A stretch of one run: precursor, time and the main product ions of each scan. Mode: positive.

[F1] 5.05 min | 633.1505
177.066 | 5,
239.101 | 4,
274.912 | 5,
288.904 | 4,
366.829 | 5,
401.093 | 4,
494.801 | 4,
633.153 | 100

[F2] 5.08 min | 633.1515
170.980 | 5,
211.117 | 5,
270.961 | 7,
317.165 | 8,
335.191 | 6,
480.878 | 6,
517.135 | 6,
633.149 | 100

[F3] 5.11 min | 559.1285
300.048 | 6,
353.193 | 6,
409.379 | 5,
559.130 | 100

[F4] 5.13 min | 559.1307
90.943 | 6,
200.935 | 4,
360.929 | 4,
559.129 | 100

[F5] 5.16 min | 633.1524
335.180 | 6,
506.165 | 5,
536.004 | 5,
633.148 | 100

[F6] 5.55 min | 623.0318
269.923 | 4,
289.931 | 5,
329.948 | 4,
331.944 | 11,
351.949 | 8,
353.946 | 5,
393.962 | 17,
413.970 | 13,
415.966 | 13,
455.983 | 16,
457.980 | 5,
475.990 | 20,
477.985 | 36,
478.982 | 4,
540.004 | 86,
541.004 | 9,
558.015 | 26,
623.032 | 100

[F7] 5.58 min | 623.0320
269.922 | 4,
289.930 | 5,
291.926 | 4,
329.946 | 4,
331.942 | 11,
351.951 | 7,
353.946 | 4,
393.963 | 21,
413.970 | 13,
415.965 | 14,
455.981 | 18,
457.980 | 5,
475.989 | 20,
477.985 | 34,
478.983 | 4,
540.003 | 89,
541.005 | 9,
558.015 | 26,
623.032 | 100

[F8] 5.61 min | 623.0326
269.924 | 4,
287.934 | 5,
289.930 | 8,
291.927 | 4,
331.944 | 11,
351.951 | 7,
353.944 | 4,
393.963 | 19,
413.970 | 15,
415.967 | 12,
455.983 | 21,
457.978 | 6,
475.989 | 23,
477.985 | 36,
540.004 | 96,
541.008 | 11,
558.016 | 30,
623.032 | 100

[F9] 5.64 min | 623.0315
125.963 | 4,
289.930 | 6,
290.912 | 4,
291.927 | 4,
331.943 | 12,
351.950 | 6,
353.947 | 5,
393.963 | 22,
395.961 | 5,
413.970 | 13,
415.966 | 15,
455.984 | 19,
457.978 | 7,
475.989 | 20,
477.986 | 35,
540.004 | 96,
541.007 | 11,
558.014 | 32,
623.032 | 100

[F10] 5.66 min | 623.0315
269.923 | 4,
287.933 | 4,
289.931 | 6,
290.914 | 5,
291.926 | 4,
331.943 | 11,
351.951 | 8,
353.945 | 4,
373.957 | 4,
393.964 | 20,
395.958 | 4,
413.971 | 13,
415.966 | 13,
455.983 | 18,
457.980 | 4,
475.989 | 20,
477.985 | 32,
540.004 | 89,
541.007 | 9,
558.016 | 26,
623.032 | 100

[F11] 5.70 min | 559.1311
223.044 | 5,
314.856 | 5,
452.822 | 5,
559.128 | 100

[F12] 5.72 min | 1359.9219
223.151 | 100,
263.185 | 78,
267.215 | 32,
269.123 | 58,
270.124 | 17,
277.131 | 22,
333.197 | 35,
365.222 | 22,
373.231 | 38,
373.270 | 21,
391.240 | 19,
405.258 | 19,
555.361 | 19,
569.382 | 26,
587.396 | 52,
588.402 | 18,
619.420 | 60,
637.425 | 32,
655.439 | 18,
687.479 | 17,
705.481 | 60,
706.491 | 21

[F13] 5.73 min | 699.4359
183.116 | 8,
223.148 | 16,
251.109 | 8,
256.135 | 9,
269.118 | 8,
277.133 | 7,
282.152 | 8,
291.160 | 11,
337.155 | 28,
338.180 | 8,
347.183 | 36,
347.700 | 12,
391.188 | 7,
397.143 | 10,
413.216 | 16,
557.310 | 10,
557.819 | 10,
644.010 | 13,
675.387 | 6,
696.376 | 18,
697.385 | 10,
699.435 | 100

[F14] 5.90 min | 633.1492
294.870 | 7,
313.201 | 7,
540.875 | 5,
633.149 | 100

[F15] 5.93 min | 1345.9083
223.150 | 100,
251.111 | 21,
263.186 | 62,
267.220 | 28,
269.124 | 51,
321.160 | 24,
333.192 | 32,
371.199 | 18,
373.230 | 20,
423.268 | 20,
537.357 | 27,
555.369 | 33,
569.384 | 21,
587.393 | 70,
588.396 | 28,
605.404 | 53,
606.405 | 24,
619.427 | 23,
623.417 | 20,
637.432 | 38,
655.442 | 65,
656.445 | 29

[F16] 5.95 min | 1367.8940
178.893 | 1,
223.152 | 1,
226.933 | 1,
263.184 | 2,
651.410 | 1,
653.409 | 1,
692.446 | 2,
1367.890 | 100

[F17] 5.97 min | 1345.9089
223.152 | 100,
251.112 | 27,
263.185 | 63,
267.217 | 27,
269.123 | 55,
307.216 | 23,
333.194 | 26,
373.229 | 32,
391.241 | 41,
423.265 | 22,
537.355 | 23,
555.371 | 35,
587.391 | 57,
588.396 | 24,
605.403 | 55,
606.408 | 27,
619.421 | 33,
637.431 | 39,
638.430 | 22,
655.443 | 57,
656.443 | 32,
673.454 | 22

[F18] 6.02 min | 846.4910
87.012 | 9,
107.053 | 3,
129.028 | 6,
129.065 | 5,
165.103 | 6,
181.100 | 4,
183.114 | 7,
213.152 | 4,
216.906 | 3,
223.150 | 4,
497.272 | 3,
581.388 | 5,
610.393 | 3,
632.878 | 3,
700.429 | 3,
701.393 | 3,
719.408 | 6,
720.405 | 9,
773.468 | 7,
773.961 | 13,
774.467 | 5,
846.493 | 100

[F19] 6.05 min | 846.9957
183.116 | 21,
219.159 | 5,
293.207 | 4,
400.213 | 4,
429.297 | 5,
433.724 | 7,
441.356 | 4,
537.206 | 5,
654.411 | 4,
665.419 | 4,
719.412 | 18,
720.424 | 6,
764.456 | 4,
773.462 | 13,
773.963 | 19,
774.463 | 7,
774.964 | 6,
846.996 | 100

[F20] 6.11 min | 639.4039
128.924 | 4,
341.200 | 4,
376.055 | 3,
485.300 | 7,
486.298 | 3,
547.366 | 3,
621.401 | 12,
622.407 | 4,
636.146 | 4,
637.150 | 7,
639.404 | 100

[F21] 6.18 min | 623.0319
289.931 | 8,
291.925 | 4,
311.935 | 4,
331.943 | 12,
351.950 | 10,
353.947 | 4,
393.963 | 22,
413.970 | 13,
415.966 | 12,
455.984 | 18,
457.978 | 6,
475.988 | 21,
477.985 | 38,
478.986 | 4,
540.003 | 89,
541.005 | 11,
558.014 | 28,
623.031 | 100

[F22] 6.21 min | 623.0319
289.930 | 6,
290.913 | 4,
329.949 | 4,
331.943 | 9,
333.939 | 4,
351.950 | 7,
393.964 | 21,
413.969 | 12,
415.966 | 12,
455.983 | 21,
457.977 | 5,
475.989 | 20,
477.986 | 31,
478.984 | 4,
540.004 | 87,
541.006 | 7,
558.015 | 28,
623.031 | 100

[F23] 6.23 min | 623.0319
269.923 | 4,
287.933 | 4,
289.930 | 8,
290.915 | 4,
291.925 | 4,
331.944 | 13,
333.938 | 4,
351.951 | 7,
353.947 | 6,
373.957 | 4,
393.962 | 25,
413.971 | 14,
415.966 | 11,
455.983 | 20,
457.980 | 6,
475.989 | 19,
477.986 | 36,
540.004 | 89,
541.007 | 10,
558.016 | 28,
623.031 | 100

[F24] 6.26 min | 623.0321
289.930 | 6,
290.913 | 4,
329.947 | 4,
331.944 | 9,
333.939 | 4,
351.951 | 7,
353.946 | 4,
373.956 | 4,
393.963 | 17,
413.970 | 12,
415.966 | 10,
455.982 | 16,
457.980 | 5,
475.990 | 18,
477.985 | 31,
478.985 | 4,
540.004 | 80,
541.005 | 9,
558.014 | 25,
623.031 | 100

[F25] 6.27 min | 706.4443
107.055 | 8,
111.013 | 8,
121.075 | 7,
163.089 | 12,
183.117 | 28,
184.050 | 28,
223.154 | 20,
256.138 | 12,
282.151 | 28,
290.167 | 12,
337.157 | 9,
347.186 | 15,
351.175 | 11,
365.114 | 9,
367.206 | 12,
397.147 | 38,
403.211 | 7,
479.265 | 17,
511.262 | 9,
564.318 | 12,
564.821 | 17,
706.443 | 100

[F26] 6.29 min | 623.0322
125.963 | 5,
289.931 | 5,
290.915 | 5,
331.943 | 9,
351.951 | 8,
353.949 | 4,
393.964 | 21,
413.972 | 12,
415.966 | 11,
455.983 | 17,
457.978 | 6,
475.989 | 19,
477.985 | 33,
478.981 | 4,
540.004 | 82,
541.004 | 10,
558.015 | 27,
623.032 | 100

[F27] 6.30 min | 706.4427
165.107 | 9,
179.122 | 9,
183.118 | 9,
184.054 | 34,
223.149 | 19,
235.119 | 7,
249.168 | 8,
256.135 | 11,
282.153 | 14,
337.157 | 10,
347.192 | 7,
363.197 | 11,
363.704 | 9,
369.195 | 8,
397.144 | 17,
413.210 | 14,
461.258 | 13,
479.264 | 19,
644.013 | 22,
693.383 | 9,
704.487 | 7,
706.445 | 100

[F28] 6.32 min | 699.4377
135.087 | 8,
148.094 | 9,
183.116 | 12,
205.138 | 10,
211.073 | 12,
245.174 | 8,
256.136 | 9,
267.217 | 12,
282.155 | 12,
316.181 | 8,
351.173 | 21,
356.196 | 22,
369.189 | 9,
383.130 | 22,
395.200 | 12,
405.299 | 8,
461.263 | 9,
479.225 | 11,
557.313 | 12,
675.378 | 9,
693.394 | 11,
699.433 | 100

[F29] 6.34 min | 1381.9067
495.326 | 1,
695.439 | 1,
699.432 | 1,
709.451 | 1,
1097.662 | 1,
1381.905 | 100

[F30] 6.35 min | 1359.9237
183.117 | 21,
223.151 | 100,
251.113 | 19,
263.186 | 73,
267.217 | 22,
269.125 | 47,
277.130 | 19,
307.216 | 20,
333.196 | 30,
373.230 | 24,
373.265 | 19,
391.242 | 20,
405.293 | 17,
537.356 | 23,
555.365 | 33,
569.381 | 32,
587.393 | 65,
588.397 | 20,
605.404 | 41,
619.422 | 41,
637.431 | 36,
687.471 | 23

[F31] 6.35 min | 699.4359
139.086 | 7,
183.116 | 18,
223.152 | 8,
256.136 | 7,
267.220 | 11,
282.151 | 7,
337.159 | 15,
351.170 | 7,
356.192 | 14,
369.189 | 14,
383.129 | 26,
385.209 | 7,
395.204 | 7,
397.148 | 12,
427.230 | 10,
557.315 | 15,
557.818 | 11,
675.382 | 12,
690.431 | 7,
693.394 | 12,
694.397 | 9,
699.434 | 100

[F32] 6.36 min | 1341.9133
205.139 | 22,
223.152 | 100,
224.159 | 20,
237.097 | 20,
263.185 | 92,
267.216 | 44,
269.125 | 49,
277.130 | 28,
289.202 | 21,
333.194 | 49,
351.210 | 20,
373.232 | 23,
391.243 | 24,
405.294 | 32,
537.356 | 39,
555.369 | 23,
569.384 | 40,
587.392 | 50,
605.405 | 31,
619.417 | 58,
620.423 | 20,
637.431 | 37

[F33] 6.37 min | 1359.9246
123.051 | 18,
183.116 | 23,
191.123 | 18,
223.151 | 100,
251.113 | 18,
263.185 | 61,
267.218 | 20,
269.124 | 46,
307.216 | 21,
333.197 | 19,
373.226 | 22,
373.263 | 20,
391.243 | 17,
555.365 | 18,
569.384 | 29,
587.398 | 40,
588.397 | 16,
601.408 | 16,
605.402 | 28,
619.419 | 39,
637.432 | 30,
687.471 | 22

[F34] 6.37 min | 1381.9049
223.150 | 1,
251.187 | 1,
373.229 | 1,
495.330 | 2,
695.452 | 2,
700.445 | 1,
709.453 | 1,
710.456 | 1,
1097.660 | 1,
1381.908 | 100

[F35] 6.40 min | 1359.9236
123.051 | 15,
223.150 | 100,
251.113 | 19,
263.185 | 39,
267.217 | 25,
269.124 | 23,
277.133 | 16,
333.199 | 19,
373.232 | 12,
373.264 | 15,
537.364 | 19,
555.363 | 14,
569.385 | 20,
587.392 | 31,
601.410 | 13,
605.406 | 26,
606.411 | 11,
619.420 | 30,
637.431 | 17,
655.433 | 12,
669.456 | 14,
687.473 | 15

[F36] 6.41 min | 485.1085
228.217 | 3,
485.109 | 100

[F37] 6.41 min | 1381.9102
191.124 | 2,
263.189 | 2,
327.186 | 2,
365.220 | 2,
391.240 | 2,
651.409 | 2,
709.450 | 2,
739.580 | 2,
1381.907 | 100

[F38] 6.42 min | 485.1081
266.911 | 2,
485.109 | 100

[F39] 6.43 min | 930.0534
96.997 | 50,
116.989 | 9,
129.029 | 15,
131.006 | 10,
157.026 | 100,
161.058 | 8,
183.115 | 8,
185.023 | 91,
186.028 | 11,
199.041 | 26,
223.151 | 15,
249.081 | 55,
249.171 | 14,
250.086 | 11,
315.225 | 6,
391.279 | 6,
563.369 | 13,
581.384 | 12,
595.398 | 9,
613.412 | 6,
631.416 | 6,
663.451 | 7

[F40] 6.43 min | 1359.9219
123.052 | 17,
173.110 | 20,
183.117 | 33,
223.151 | 100,
224.152 | 16,
263.184 | 61,
267.218 | 26,
269.123 | 21,
321.229 | 19,
333.196 | 18,
365.225 | 16,
405.259 | 19,
423.267 | 16,
473.363 | 21,
569.383 | 19,
587.394 | 31,
588.400 | 16,
601.407 | 17,
605.403 | 25,
619.421 | 33,
637.429 | 20,
669.455 | 16

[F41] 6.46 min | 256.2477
74.023 | 5,
84.926 | 3,
88.043 | 6,
100.045 | 4,
102.059 | 12,
111.051 | 3,
116.077 | 5,
130.102 | 3,
130.973 | 5,
212.217 | 4,
256.248 | 100

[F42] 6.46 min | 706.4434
109.076 | 9,
121.073 | 10,
155.081 | 13,
163.091 | 9,
183.115 | 25,
184.052 | 54,
223.153 | 12,
282.155 | 26,
290.167 | 15,
337.165 | 11,
338.178 | 11,
369.203 | 10,
385.214 | 12,
395.197 | 9,
397.146 | 19,
401.193 | 9,
461.258 | 9,
495.332 | 8,
644.014 | 21,
675.379 | 9,
703.457 | 10,
706.442 | 100

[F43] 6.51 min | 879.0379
96.996 | 45,
101.028 | 17,
129.027 | 16,
155.083 | 15,
157.025 | 100,
161.057 | 12,
183.117 | 33,
185.023 | 65,
205.139 | 12,
223.150 | 35,
235.064 | 63,
249.080 | 58,
249.166 | 17,
459.341 | 12,
545.357 | 12,
563.373 | 15,
581.388 | 12,
595.394 | 14,
613.406 | 22,
631.430 | 26,
663.454 | 15,
681.457 | 18

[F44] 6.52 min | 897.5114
85.030 | 8,
96.997 | 8,
157.025 | 21,
185.022 | 8,
249.078 | 13,
275.148 | 8,
283.005 | 12,
352.910 | 12,
639.539 | 11,
701.391 | 7,
719.405 | 9,
730.457 | 7,
764.462 | 15,
766.417 | 9,
817.470 | 7,
844.507 | 15,
844.999 | 14,
879.494 | 10,
895.567 | 10,
897.513 | 100

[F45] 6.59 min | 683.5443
350.248 | 16,
350.750 | 7,
353.257 | 100,
354.260 | 23

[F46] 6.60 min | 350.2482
71.049 | 3,
95.051 | 4,
109.071 | 5,
111.998 | 32,
121.005 | 13,
130.974 | 39,
148.987 | 32,
167.001 | 14,
212.117 | 4,
223.031 | 42,
231.126 | 19,
295.181 | 27,
296.188 | 5,
313.193 | 49,
313.260 | 6,
314.195 | 6,
314.265 | 4,
331.205 | 100,
332.208 | 13,
350.246 | 20

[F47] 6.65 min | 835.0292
101.028 | 52,
123.052 | 23,
155.082 | 40,
161.057 | 18,
183.117 | 72,
223.151 | 84,
249.169 | 100,
291.146 | 25,
293.197 | 21,
341.234 | 20,
359.250 | 27,
391.277 | 20,
545.355 | 24,
563.372 | 47,
581.385 | 27,
595.397 | 24,
613.410 | 50,
631.422 | 52,
632.424 | 30,
663.448 | 22,
681.459 | 45,
682.461 | 20

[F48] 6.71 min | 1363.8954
183.110 | 5,
205.139 | 6,
216.913 | 4,
226.934 | 9,
265.155 | 5,
291.161 | 4,
563.395 | 4,
581.380 | 4,
613.412 | 6,
622.028 | 5,
681.454 | 11,
1216.755 | 4,
1363.894 | 100

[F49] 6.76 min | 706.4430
129.028 | 18,
133.073 | 13,
183.118 | 16,
184.053 | 47,
223.150 | 11,
256.135 | 14,
263.184 | 19,
282.152 | 18,
290.170 | 20,
311.139 | 17,
337.160 | 15,
351.177 | 12,
363.201 | 14,
369.183 | 12,
377.189 | 19,
397.146 | 35,
417.225 | 14,
675.383 | 12,
703.448 | 27,
703.940 | 13,
704.936 | 11,
706.446 | 100

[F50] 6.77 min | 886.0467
96.997 | 52,
101.029 | 15,
111.014 | 12,
116.989 | 12,
129.028 | 16,
131.006 | 10,
157.026 | 100,
158.029 | 9,
161.059 | 14,
183.116 | 9,
185.023 | 79,
186.027 | 9,
199.040 | 19,
223.150 | 10,
249.081 | 67,
249.169 | 17,
563.375 | 9,
595.396 | 9,
613.406 | 16,
627.531 | 17,
663.449 | 17,
681.469 | 12

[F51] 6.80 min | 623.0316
289.929 | 5,
329.948 | 4,
331.942 | 8,
351.949 | 7,
353.947 | 4,
393.963 | 18,
395.959 | 4,
413.969 | 10,
415.965 | 10,
455.983 | 13,
457.980 | 5,
475.990 | 17,
477.985 | 31,
540.004 | 80,
541.006 | 9,
558.015 | 27,
559.015 | 4,
623.032 | 100

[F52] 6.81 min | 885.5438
96.997 | 46,
101.028 | 19,
129.026 | 21,
143.043 | 14,
157.025 | 100,
158.027 | 14,
161.056 | 15,
185.023 | 80,
199.038 | 17,
223.151 | 18,
231.160 | 13,
249.080 | 64,
249.168 | 15,
317.165 | 11,
399.248 | 10,
563.375 | 10,
613.405 | 22,
627.535 | 13,
631.418 | 16,
663.451 | 10,
681.455 | 10,
717.456 | 10

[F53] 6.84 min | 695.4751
107.055 | 34,
123.052 | 49,
135.091 | 28,
145.076 | 39,
147.091 | 40,
149.107 | 35,
155.082 | 62,
159.093 | 49,
161.109 | 28,
165.105 | 31,
183.117 | 63,
191.122 | 41,
223.151 | 100,
245.174 | 31,
263.186 | 92,
265.201 | 28,
267.217 | 64,
289.203 | 31,
307.214 | 31,
373.264 | 31,
577.390 | 30,
627.422 | 30

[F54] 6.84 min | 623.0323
289.932 | 4,
331.943 | 9,
351.949 | 7,
353.948 | 4,
393.963 | 16,
413.970 | 11,
415.967 | 10,
455.983 | 14,
457.978 | 5,
475.990 | 17,
477.985 | 30,
478.988 | 4,
540.005 | 74,
541.006 | 9,
558.016 | 28,
623.032 | 100

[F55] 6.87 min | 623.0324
289.929 | 5,
331.944 | 9,
351.951 | 7,
393.963 | 17,
413.970 | 11,
415.965 | 12,
455.981 | 14,
457.979 | 5,
475.989 | 19,
477.985 | 30,
478.985 | 4,
540.004 | 83,
541.008 | 8,
558.015 | 25,
623.032 | 100

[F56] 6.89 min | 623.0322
289.931 | 5,
331.943 | 9,
333.939 | 4,
351.951 | 8,
353.947 | 4,
373.957 | 4,
393.963 | 18,
395.958 | 4,
413.969 | 12,
415.966 | 11,
455.983 | 18,
457.980 | 5,
475.990 | 19,
477.986 | 31,
478.982 | 4,
540.004 | 86,
541.008 | 9,
558.015 | 29,
559.016 | 4,
623.032 | 100

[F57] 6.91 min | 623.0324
287.933 | 5,
289.929 | 6,
290.913 | 4,
331.943 | 10,
351.950 | 8,
353.947 | 5,
373.956 | 4,
393.962 | 19,
395.958 | 4,
413.969 | 13,
415.965 | 13,
455.983 | 16,
457.979 | 6,
475.990 | 20,
477.986 | 35,
478.982 | 4,
540.004 | 84,
541.003 | 10,
558.015 | 24,
623.032 | 100

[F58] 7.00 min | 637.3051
147.090 | 6,
169.051 | 6,
239.030 | 6,
294.866 | 6,
295.097 | 6,
337.012 | 38,
338.020 | 6,
355.020 | 6,
393.078 | 40,
394.084 | 9,
469.123 | 6,
525.177 | 45,
526.181 | 10,
550.257 | 34,
551.263 | 10,
552.264 | 7,
581.243 | 100,
582.240 | 27,
583.248 | 7,
634.156 | 11,
635.144 | 25,
637.306 | 31

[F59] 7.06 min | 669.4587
97.033 | 29,
107.055 | 28,
123.052 | 29,
129.026 | 47,
129.064 | 29,
147.092 | 22,
149.106 | 32,
151.085 | 23,
155.082 | 30,
161.108 | 35,
163.089 | 25,
183.116 | 48,
193.064 | 30,
199.147 | 21,
219.156 | 20,
223.151 | 100,
237.096 | 22,
245.174 | 23,
251.111 | 20,
263.186 | 54,
267.219 | 32,
321.230 | 20

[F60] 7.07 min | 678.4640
97.032 | 23,
121.072 | 18,
123.052 | 25,
129.027 | 59,
129.064 | 27,
147.091 | 26,
149.107 | 26,
161.109 | 25,
173.109 | 17,
183.116 | 41,
187.127 | 19,
191.123 | 17,
193.065 | 31,
223.151 | 100,
245.175 | 24,
251.112 | 29,
263.185 | 47,
267.218 | 18,
277.130 | 26,
289.203 | 19,
405.294 | 20,
569.382 | 21

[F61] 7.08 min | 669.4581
97.033 | 19,
123.053 | 34,
129.027 | 78,
129.064 | 33,
135.091 | 19,
145.075 | 28,
147.091 | 34,
149.108 | 23,
155.083 | 37,
159.093 | 29,
161.110 | 28,
163.089 | 28,
163.124 | 21,
183.117 | 41,
187.127 | 21,
193.068 | 27,
201.142 | 19,
223.151 | 100,
245.172 | 20,
251.112 | 25,
263.185 | 51,
405.295 | 19

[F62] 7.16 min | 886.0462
96.996 | 53,
101.028 | 20,
116.989 | 8,
129.026 | 9,
131.006 | 9,
155.083 | 10,
157.025 | 100,
161.057 | 14,
183.116 | 22,
185.023 | 92,
199.040 | 20,
223.151 | 24,
249.081 | 77,
249.169 | 18,
250.085 | 8,
563.374 | 11,
581.382 | 10,
595.400 | 10,
613.410 | 15,
631.420 | 21,
663.447 | 11,
681.459 | 16

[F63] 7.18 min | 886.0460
96.996 | 65,
101.028 | 27,
123.052 | 9,
129.027 | 12,
131.007 | 10,
155.082 | 11,
157.025 | 100,
161.057 | 18,
183.117 | 19,
185.023 | 94,
199.040 | 21,
223.152 | 28,
249.081 | 69,
249.169 | 24,
250.084 | 10,
563.371 | 10,
581.380 | 10,
595.399 | 9,
613.409 | 14,
631.422 | 18,
663.447 | 9,
681.459 | 12

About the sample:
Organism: Cyanobacteria
MS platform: maXis
Method: C18 reversed phase, ESI, maXis Q-TOF
Title: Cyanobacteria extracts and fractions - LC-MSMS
